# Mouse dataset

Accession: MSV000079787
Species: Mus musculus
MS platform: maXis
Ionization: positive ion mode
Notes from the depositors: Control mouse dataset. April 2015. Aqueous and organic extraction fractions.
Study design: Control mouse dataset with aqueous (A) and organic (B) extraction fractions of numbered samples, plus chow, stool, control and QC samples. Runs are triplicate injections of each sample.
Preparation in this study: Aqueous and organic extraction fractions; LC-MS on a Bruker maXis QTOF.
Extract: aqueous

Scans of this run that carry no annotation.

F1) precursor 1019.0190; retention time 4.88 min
major (above 33% of base peak):
129.0652 / 226.1178 / 276.1599 / 316.1541 / 333.1768 / 401.1684 / 444.2129 / 461.2334 / 532.2697 / 563.3143 / 687.8480 / 803.4292 / 893.4207 / 1019.0139

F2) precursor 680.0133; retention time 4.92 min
major (above 33% of base peak):
129.1029 / 622.0290
moderate (8-33%):
157.0970 / 163.0392 / 171.1475 / 173.1266 / 187.1054 / 244.1196 / 314.1801 / 382.2191 / 413.2264 / 438.2089 / 474.2569 / 495.7425

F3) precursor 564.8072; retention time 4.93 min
major (above 33% of base peak):
155.0812 / 159.0908 / 185.1625 / 261.1240 / 351.2007
moderate (8-33%):
132.0793 / 188.1029 / 233.1276 / 252.1286 / 254.1481 / 289.1181 / 323.2071 / 385.2047 / 450.2513

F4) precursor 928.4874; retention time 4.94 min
major (above 33% of base peak):
211.1416 / 261.1227 / 323.2108 / 351.2043 / 464.2832 / 465.2758 / 815.4044 / 928.4976
moderate (8-33%):
183.1467 / 233.1237 / 365.2164 / 466.2143 / 729.8519 / 816.4148

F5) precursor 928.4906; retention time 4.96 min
major (above 33% of base peak):
233.1287 / 351.2024 / 464.2852 / 465.2069 / 928.4846
moderate (8-33%):
169.1313 / 261.1252 / 352.2043 / 365.2254 / 436.2896 / 465.2861 / 729.8706 / 815.4062 / 816.3967

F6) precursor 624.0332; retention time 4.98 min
major (above 33% of base peak):
622.0292
moderate (8-33%):
540.0045
minor (below 8%):
393.9685 / 413.9763 / 415.9727 / 455.9852 / 475.9925 / 477.9887 / 558.0154 / 624.0325

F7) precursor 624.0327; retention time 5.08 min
major (above 33% of base peak):
622.0284
moderate (8-33%):
540.0045
minor (below 8%):
393.9702 / 475.9928 / 477.9878 / 558.0170 / 624.0298

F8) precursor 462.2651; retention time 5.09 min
major (above 33% of base peak):
119.0851 / 163.0367 / 169.1357 / 179.0636 / 181.0987 / 188.0702 / 207.1381 / 253.1401 / 254.1400 / 267.1097 / 285.0681 / 287.1340 / 351.2075 / 448.1752

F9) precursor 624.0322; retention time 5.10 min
major (above 33% of base peak):
622.0287
moderate (8-33%):
540.0050
minor (below 8%):
393.9689 / 415.9718 / 455.9866 / 475.9913 / 477.9865 / 558.0164 / 624.0318

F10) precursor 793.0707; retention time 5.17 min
major (above 33% of base peak):
126.0208 / 169.0930 / 173.1286 / 187.1082 / 199.1759 / 201.1219 / 282.1792 / 462.2641 / 480.2794 / 500.2168 / 501.2155 / 518.2243 / 537.2181 / 538.2796

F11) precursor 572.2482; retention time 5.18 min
major (above 33% of base peak):
516.1816 / 534.1936 / 535.1984 / 552.2023 / 553.2315 / 554.2336 / 555.1978 / 555.2446 / 556.2022
moderate (8-33%):
184.0709 / 518.1887 / 536.2184 / 537.1913 / 554.7426

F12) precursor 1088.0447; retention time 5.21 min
major (above 33% of base peak):
197.1261 / 351.2006 / 385.2417 / 563.3541 / 564.3594
moderate (8-33%):
189.1225 / 296.1994 / 308.0813 / 323.2151 / 352.2032 / 514.2733 / 879.4003 / 1010.5461 / 1042.9900

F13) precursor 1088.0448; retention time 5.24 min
major (above 33% of base peak):
169.1325 / 197.1260 / 351.2006 / 352.2011 / 385.2397 / 563.3542
moderate (8-33%):
173.0518 / 189.1252 / 296.1969 / 386.2490 / 536.2742 / 564.3474 / 797.3999 / 837.8730

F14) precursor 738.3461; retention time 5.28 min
major (above 33% of base peak):
155.0798 / 159.1125 / 554.2280 / 554.2589
moderate (8-33%):
129.1024 / 214.1541 / 252.1264 / 323.2133 / 342.1556 / 477.2088 / 553.2349 / 554.2469 / 667.6198 / 668.2757

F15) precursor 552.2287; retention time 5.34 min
major (above 33% of base peak):
536.2385 / 552.2281
moderate (8-33%):
120.0830 / 129.1030 / 155.1178 / 277.1591 / 474.2035 / 500.2118 / 518.2170 / 534.2224
minor (below 8%):
187.0689 / 239.1021 / 341.6752 / 518.2862

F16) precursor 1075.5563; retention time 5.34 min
major (above 33% of base peak):
202.0783 / 330.1389 / 514.2557 / 560.2668 / 645.3570 / 893.4310 / 916.5044 / 953.9863 / 1075.5607
moderate (8-33%):
315.1638 / 443.2235 / 446.2530 / 688.3384 / 758.4323

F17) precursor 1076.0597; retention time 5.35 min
major (above 33% of base peak):
202.0800 / 245.1792 / 276.1679 / 432.1702 / 443.2306 / 558.2447 / 560.2645 / 893.4310 / 894.4362 / 916.5193 / 1076.0659
moderate (8-33%):
426.2069 / 520.2761 / 792.3774

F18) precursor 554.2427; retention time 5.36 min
major (above 33% of base peak):
536.2345 / 552.2256 / 554.2433
moderate (8-33%):
100.0440 / 184.0715 / 217.0853 / 229.1176 / 253.1353 / 516.2032 / 518.2281 / 534.2204 / 535.2122 / 537.2381 / 538.2366

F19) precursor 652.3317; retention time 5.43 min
major (above 33% of base peak):
120.0830 / 217.1323 / 243.1358 / 245.1237 / 374.1700 / 652.3313
moderate (8-33%):
249.1203 / 261.1502 / 277.1195 / 505.2656 / 521.2318 / 539.2701 / 554.2062 / 622.0137

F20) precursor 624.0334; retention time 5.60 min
major (above 33% of base peak):
622.0290
moderate (8-33%):
540.0054
minor (below 8%):
393.9709 / 413.9758 / 415.9696 / 455.9874 / 475.9924 / 477.9886 / 541.0090 / 558.0145

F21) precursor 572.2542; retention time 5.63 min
major (above 33% of base peak):
516.1833 / 554.2463 / 555.2422 / 572.2551
moderate (8-33%):
183.1482 / 325.2531 / 393.1754 / 518.1868 / 534.1961 / 537.2388 / 552.2025 / 556.2216 / 557.2454 / 570.2261

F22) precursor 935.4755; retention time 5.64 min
major (above 33% of base peak):
227.1022 / 374.1547
moderate (8-33%):
199.1095 / 254.1448 / 259.0892 / 299.1733 / 374.2030 / 375.1629 / 462.2577 / 464.2639 / 501.2694 / 583.2457 / 690.3651 / 739.4039

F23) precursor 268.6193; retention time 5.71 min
major (above 33% of base peak):
148.0682 / 150.1022 / 153.0134 / 155.0804 / 157.0685 / 163.9714 / 186.1008 / 189.9537 / 213.0863 / 215.0714 / 235.0891 / 236.1749 / 241.0630 / 243.0603

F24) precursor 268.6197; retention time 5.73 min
major (above 33% of base peak):
129.0724 / 145.0262 / 150.9666 / 153.0170 / 183.0321 / 183.0618 / 185.1194 / 200.1628 / 211.0807 / 215.0683 / 239.8133 / 240.9890 / 246.0076 / 253.9971

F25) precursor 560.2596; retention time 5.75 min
major (above 33% of base peak):
560.2603
moderate (8-33%):
337.2506 / 338.2593 / 504.2088 / 506.2324 / 507.2338 / 524.2401 / 525.2390 / 534.1710 / 554.2394 / 555.2374 / 557.2415 / 558.2387
minor (below 8%):
536.2354

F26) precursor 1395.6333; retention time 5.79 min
major (above 33% of base peak):
229.0703 / 289.0912
moderate (8-33%):
127.0375 / 141.0173 / 163.0573 / 169.0466 / 187.0597 / 290.0948 / 421.3433 / 439.3552 / 457.3646 / 458.3686
minor (below 8%):
109.0277 / 211.0601

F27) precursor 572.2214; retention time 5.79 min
major (above 33% of base peak):
516.1837 / 517.1978 / 534.1928 / 554.2452 / 570.2088
moderate (8-33%):
337.2475 / 356.2593 / 514.1572 / 518.1853 / 535.1967 / 552.2068 / 553.2274 / 555.2477 / 556.2360

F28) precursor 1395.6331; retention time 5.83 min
major (above 33% of base peak):
229.0677 / 289.0895
moderate (8-33%):
109.0268 / 127.0360 / 141.0193 / 163.0611 / 169.0480 / 187.0607 / 290.0923 / 421.3454 / 439.3557 / 457.3729 / 458.3781
minor (below 8%):
230.0754

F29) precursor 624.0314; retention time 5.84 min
major (above 33% of base peak):
622.0289
moderate (8-33%):
540.0043
minor (below 8%):
393.9693 / 413.9753 / 415.9715 / 455.9847 / 475.9915 / 477.9887 / 558.0168 / 624.0316

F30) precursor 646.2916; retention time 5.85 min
major (above 33% of base peak):
554.2438 / 555.2435
moderate (8-33%):
556.2441 / 572.2630 / 644.0026
minor (below 8%):
187.1435 / 197.1252 / 397.2422 / 518.2184 / 536.2353 / 552.2002 / 554.3271 / 557.2443 / 560.2581

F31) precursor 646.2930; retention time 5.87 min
major (above 33% of base peak):
554.2460
moderate (8-33%):
555.2505 / 556.2507 / 572.2535
minor (below 8%):
93.0846 / 121.0972 / 159.1132 / 215.1952 / 375.2008 / 491.2935 / 557.2469 / 558.2469 / 573.2617 / 644.0073

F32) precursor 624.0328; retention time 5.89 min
major (above 33% of base peak):
622.0292
moderate (8-33%):
540.0048
minor (below 8%):
393.9698 / 475.9918 / 477.9872 / 558.0161 / 624.0321

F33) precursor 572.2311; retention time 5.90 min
major (above 33% of base peak):
516.1867 / 534.1938 / 554.2401 / 570.2155
moderate (8-33%):
181.0929 / 209.0877 / 355.2616 / 494.6872 / 517.1874 / 536.1960 / 536.2319 / 555.2236 / 556.2213 / 572.2275

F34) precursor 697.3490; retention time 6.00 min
major (above 33% of base peak):
159.0913 / 182.0796 / 185.1283
moderate (8-33%):
109.0273 / 130.0634 / 136.0750 / 157.1345 / 165.0554 / 256.1249 / 258.1275 / 290.1269 / 313.1198 / 327.2005 / 426.2368

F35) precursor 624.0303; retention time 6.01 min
major (above 33% of base peak):
622.0289
moderate (8-33%):
540.0052
minor (below 8%):
393.9666 / 413.9750 / 455.9852 / 475.9915 / 477.9889 / 541.0069 / 558.0145 / 624.0312

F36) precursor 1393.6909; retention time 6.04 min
major (above 33% of base peak):
289.0887 / 327.1998 / 457.3598 / 575.2269 / 612.3069 / 638.4004 / 685.2661 / 709.4211 / 797.4160 / 895.5048 / 1110.4634 / 1110.5170 / 1111.5295 / 1393.6926

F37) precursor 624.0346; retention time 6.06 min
major (above 33% of base peak):
622.0287
moderate (8-33%):
540.0061
minor (below 8%):
393.9707 / 455.9864 / 475.9926 / 477.9895 / 558.0145 / 624.0303

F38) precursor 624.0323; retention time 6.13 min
major (above 33% of base peak):
622.0287
moderate (8-33%):
540.0051
minor (below 8%):
331.9536 / 393.9691 / 413.9760 / 415.9733 / 455.9875 / 475.9929 / 477.9875 / 558.0174 / 624.0332

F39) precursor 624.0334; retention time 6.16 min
major (above 33% of base peak):
622.0289
moderate (8-33%):
540.0052
minor (below 8%):
393.9702 / 415.9702 / 455.9857 / 475.9925 / 477.9889 / 558.0148 / 624.0323

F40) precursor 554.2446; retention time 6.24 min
major (above 33% of base peak):
554.2407
moderate (8-33%):
184.0724 / 429.2152 / 536.2408
minor (below 8%):
328.6609 / 356.2648 / 394.2125 / 411.2288 / 447.2292 / 465.2180 / 467.2148 / 500.2084 / 518.2139 / 552.2328

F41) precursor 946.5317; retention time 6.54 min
major (above 33% of base peak):
538.2527 / 539.2520 / 556.2625
moderate (8-33%):
120.0779 / 129.1013 / 155.0815 / 169.0911 / 183.1508 / 268.1686 / 272.1200 / 445.1695 / 540.2446 / 557.2565 / 946.5257

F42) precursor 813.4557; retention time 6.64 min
major (above 33% of base peak):
129.1034 / 136.0737 / 187.1424 / 439.3581 / 457.3653
moderate (8-33%):
110.0719 / 159.0896 / 219.1723 / 231.1707 / 315.1279 / 329.1698 / 421.3514 / 440.3561 / 458.3675

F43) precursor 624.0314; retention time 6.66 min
major (above 33% of base peak):
622.0283
moderate (8-33%):
540.0050
minor (below 8%):
393.9689 / 413.9765 / 455.9864 / 475.9920 / 477.9881 / 558.0129 / 624.0300

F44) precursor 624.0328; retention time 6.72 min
major (above 33% of base peak):
622.0295
moderate (8-33%):
540.0059
minor (below 8%):
393.9715 / 415.9721 / 455.9868 / 475.9917 / 477.9891 / 558.0150 / 624.0344

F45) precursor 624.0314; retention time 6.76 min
major (above 33% of base peak):
622.0288
moderate (8-33%):
540.0053
minor (below 8%):
393.9690 / 455.9856 / 475.9912 / 477.9895 / 558.0132 / 624.0309

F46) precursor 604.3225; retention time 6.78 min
major (above 33% of base peak):
162.0214 / 179.0485 / 279.2283 / 355.2601
moderate (8-33%):
121.1003 / 143.0884 / 180.0519 / 245.0552 / 297.2334 / 337.2529 / 431.2745 / 447.2425 / 457.2722 / 466.2535

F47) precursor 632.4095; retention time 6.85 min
major (above 33% of base peak):
355.2622 / 447.2400
moderate (8-33%):
356.2661 / 373.2729 / 429.2255 / 448.2456 / 465.2507 / 466.2516
minor (below 8%):
213.1630 / 245.1521 / 319.2424 / 337.2494 / 374.2759 / 431.2762

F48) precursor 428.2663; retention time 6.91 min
major (above 33% of base peak):
355.2617
moderate (8-33%):
245.1540 / 356.2632 / 373.2792 / 393.2055 / 394.2188 / 411.2195
minor (below 8%):
105.0693 / 147.1150 / 161.1286 / 199.1453 / 227.1797 / 255.2076 / 412.2246

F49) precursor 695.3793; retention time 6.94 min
major (above 33% of base peak):
355.2619
moderate (8-33%):
119.0894 / 120.0824 / 145.0993 / 275.0061 / 285.0766 / 335.0316 / 356.2654 / 395.0479 / 481.0816 / 491.2412 / 491.7448 / 500.2408 / 523.0895

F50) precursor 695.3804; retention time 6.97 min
major (above 33% of base peak):
285.0760 / 355.2633
moderate (8-33%):
129.1012 / 135.1153 / 201.1628 / 245.1490 / 286.0814 / 356.2597 / 373.2726 / 431.2701 / 481.0899 / 483.0901 / 500.2442 / 500.7462

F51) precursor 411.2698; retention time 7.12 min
major (above 33% of base peak):
411.2653
moderate (8-33%):
144.0971 / 147.1139 / 161.0127 / 193.1135 / 233.9806 / 240.9090 / 319.1909 / 337.2410 / 343.1410 / 343.1814 / 361.2845 / 373.9605 / 409.2480

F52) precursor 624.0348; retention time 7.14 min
major (above 33% of base peak):
622.0284
moderate (8-33%):
540.0054
minor (below 8%):
393.9691 / 413.9771 / 415.9744 / 455.9860 / 475.9904 / 477.9895 / 558.0137 / 624.0330

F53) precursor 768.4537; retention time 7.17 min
major (above 33% of base peak):
129.1008 / 141.0168 / 203.1795 / 423.3574 / 441.3649
moderate (8-33%):
120.0818 / 173.1316 / 177.1629 / 187.1422 / 189.1629 / 201.1245 / 205.1982 / 215.1763 / 442.3775

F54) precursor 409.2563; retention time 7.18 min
major (above 33% of base peak):
142.0855 / 163.1156 / 194.0386 / 196.1234 / 211.0636 / 217.1528 / 314.0733 / 318.9201 / 318.9524 / 345.0423 / 347.1304 / 353.2429 / 390.3035 / 407.2437

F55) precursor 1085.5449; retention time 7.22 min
major (above 33% of base peak):
145.0488 / 217.1943 / 405.3497 / 423.3594 / 424.3616
moderate (8-33%):
127.0384 / 159.0291 / 163.0578 / 189.1638 / 217.1557 / 229.1169 / 244.0884 / 406.3493 / 567.4030

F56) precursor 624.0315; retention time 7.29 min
major (above 33% of base peak):
622.0285
moderate (8-33%):
540.0053
minor (below 8%):
331.9515 / 393.9702 / 413.9744 / 415.9713 / 455.9837 / 475.9911 / 477.9889 / 558.0152 / 624.0322

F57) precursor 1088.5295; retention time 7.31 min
major (above 33% of base peak):
127.0367 / 423.3594 / 424.3659 / 507.1308 / 599.4031
moderate (8-33%):
129.1004 / 145.0503 / 146.0482 / 163.0581 / 203.1773 / 207.1683 / 733.3021 / 963.4628 / 982.4589

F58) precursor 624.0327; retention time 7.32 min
major (above 33% of base peak):
622.0287
moderate (8-33%):
540.0060
minor (below 8%):
393.9694 / 455.9865 / 475.9923 / 477.9897 / 558.0144 / 624.0306

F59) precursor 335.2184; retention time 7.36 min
major (above 33% of base peak):
335.2177
moderate (8-33%):
98.8927 / 107.0851 / 121.0413 / 121.9913 / 145.0688 / 150.0951 / 189.1298 / 208.0932 / 216.0223 / 218.1216 / 220.0277 / 236.0898 / 263.1887

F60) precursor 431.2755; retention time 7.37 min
major (above 33% of base peak):
431.2727
moderate (8-33%):
123.0818 / 129.0983 / 133.0655 / 161.1390 / 163.1080 / 167.1127 / 185.1305 / 207.0352 / 285.0271 / 286.0730 / 313.2486 / 341.2157 / 372.2384
